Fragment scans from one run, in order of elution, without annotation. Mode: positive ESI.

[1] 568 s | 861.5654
184.071	286
415.174	298
416.175	95
441.298	999
442.301	426
471.235	131
472.241	77
527.304	160
528.302	88
563.224	70
564.237	68
581.238	152
675.352	79
675.405	70

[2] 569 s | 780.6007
184.072	743
226.947	202
307.302	157
389.306	999
390.308	313
391.317	150
392.298	228
393.294	155
439.279	242
610.774	160
628.608	148
639.570	289
723.540	195
777.492	162

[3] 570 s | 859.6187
135.127	46
184.073	190
185.075	41
441.298	999
442.301	368
443.301	75
444.304	47
471.231	53
472.249	55
498.912	100
527.304	67
581.234	80
638.317	51
844.583	41

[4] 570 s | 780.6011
121.103	134
168.087	181
176.161	137
184.073	464
226.953	213
307.295	183
389.303	999
390.300	254
392.294	330
441.293	178
595.510	156
741.490	198
776.548	186
777.481	225

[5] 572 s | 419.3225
93.082	410
118.138	380
149.003	320
149.024	999
159.113	365
207.139	343
216.931	418
292.158	291
294.321	492
303.031	283
344.204	298
363.165	388
417.296	336
417.369	350

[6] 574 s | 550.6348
123.041	688
195.113	675
226.263	701
233.229	571
270.278	713
284.288	636
293.254	610
311.296	999
329.162	597
413.198	701
431.361	649
453.816	792
487.415	610
548.458	597

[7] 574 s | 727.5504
156.041	317
177.163	357
301.296	198
339.286	278
340.290	242
367.321	519
422.182	292
526.366	191
554.491	231
572.504	999
573.507	552
574.535	198
585.529	213
685.240	321

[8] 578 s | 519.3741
156.045	143
191.155	168
194.103	143
226.948	149
392.462	178
407.238	999
408.240	304
459.243	159
485.334	162
516.445	152
517.353	159
517.397	152
517.463	238
517.548	266

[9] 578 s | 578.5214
158.965	999
268.221	521
296.256	850
299.197	553
324.334	563
333.165	574
382.059	553
411.333	531
425.183	521
476.798	542
534.032	553
546.370	553
576.379	563
576.533	553

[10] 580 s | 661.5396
165.061	153
248.024	188
250.253	232
388.845	153
389.151	157
410.711	166
488.486	197
506.493	999
507.492	288
522.523	153
541.416	153
658.518	213
658.572	250
659.590	153

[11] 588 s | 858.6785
135.007	674
139.072	524
184.073	999
209.162	612
230.924	537
253.002	587
362.922	524
472.310	575
484.363	674
718.504	537
724.595	600
748.795	550
783.855	587
791.558	575

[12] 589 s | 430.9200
90.974	290
91.974	362
158.963	999
158.982	298
159.962	322
165.099	330
226.950	370
312.297	322
359.261	290
375.308	290
401.365	242
424.256	362
428.334	218
429.071	379

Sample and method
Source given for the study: Bryozoan and Tunicates
MS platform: maXis
Study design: Extracts of bryozoan and tunicate invertebrates from a reef were profiled by UPLC-MS/MS for molecular networking.
Preparation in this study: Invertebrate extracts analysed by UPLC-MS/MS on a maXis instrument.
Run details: material: invertebrate extract (bryozoan or tunicate); method: UPLC-MS/MS, maXis
Project: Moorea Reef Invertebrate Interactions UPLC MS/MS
